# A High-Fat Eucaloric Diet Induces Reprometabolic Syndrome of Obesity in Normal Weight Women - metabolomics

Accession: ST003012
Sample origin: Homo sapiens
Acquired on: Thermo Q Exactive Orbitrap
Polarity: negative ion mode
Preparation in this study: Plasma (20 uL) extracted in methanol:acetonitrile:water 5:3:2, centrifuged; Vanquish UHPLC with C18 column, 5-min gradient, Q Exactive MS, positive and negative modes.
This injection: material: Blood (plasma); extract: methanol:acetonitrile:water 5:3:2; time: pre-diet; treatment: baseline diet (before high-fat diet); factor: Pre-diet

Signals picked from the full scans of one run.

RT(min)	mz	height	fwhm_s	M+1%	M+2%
4.27	198.905	2.5e4	15	-	-
4.28	101.932	2.9e4	9	-	-
4.28	300.900	2.2e4	2	-	-
4.28	96.976	8.2e4	2	-	-
4.30	125.928	2.0e4	12	-	-
4.30	161.012	1.8e4	3	-	-
4.30	206.906	1.7e4	3	-	-
4.30	155.056	1.7e4	4	-	-
4.32	241.870	1.8e4	3	-	-
4.32	196.977	1.7e4	3	-	-
4.32	147.019	1.5e4	4	-	-
4.33	100.998	1.8e5	2	-	-
4.33	122.043	1.8e4	9	-	-
4.33	158.056	1.7e4	2	-	-
4.33	186.051	1.6e4	3	-	-
4.33	83.000	1.4e4	4	-	-
4.33	117.932	2.5e4	7	-	-
4.33	210.900	1.6e4	9	-	-
4.33	116.948	1.6e4	2	-	-
4.33	156.066	1.4e4	7	-	-
4.34	116.934	2.0e4	9	-	-
4.35	181.966	1.6e4	3	-	-
4.35	260.818	1.5e4	5	-	-
4.35	206.057	1.5e4	4	-	-
4.35	341.796	1.4e4	3	-	-
4.35	190.928	1.9e4	5	-	-
4.35	139.943	1.8e4	8	-	-
4.35	116.936	1.8e4	4	-	-
4.36	92.013	1.6e4	5	-	-
4.36	145.923	1.4e4	3	-	-
4.37	292.837	2.8e4	9	-	-
4.37	272.959	2.0e4	3	-	-
4.37	118.926	3.9e5	12	-	-
4.37	296.829	2.5e4	13	-	-
4.37	192.928	1.4e4	3	-	-
4.38	269.983	1.7e4	6	-	-
4.38	316.779	1.5e4	3	-	-
4.39	228.915	2.1e4	17	-	-
4.40	259.819	1.7e4	6	-	-
4.40	116.941	1.6e4	4	-	-
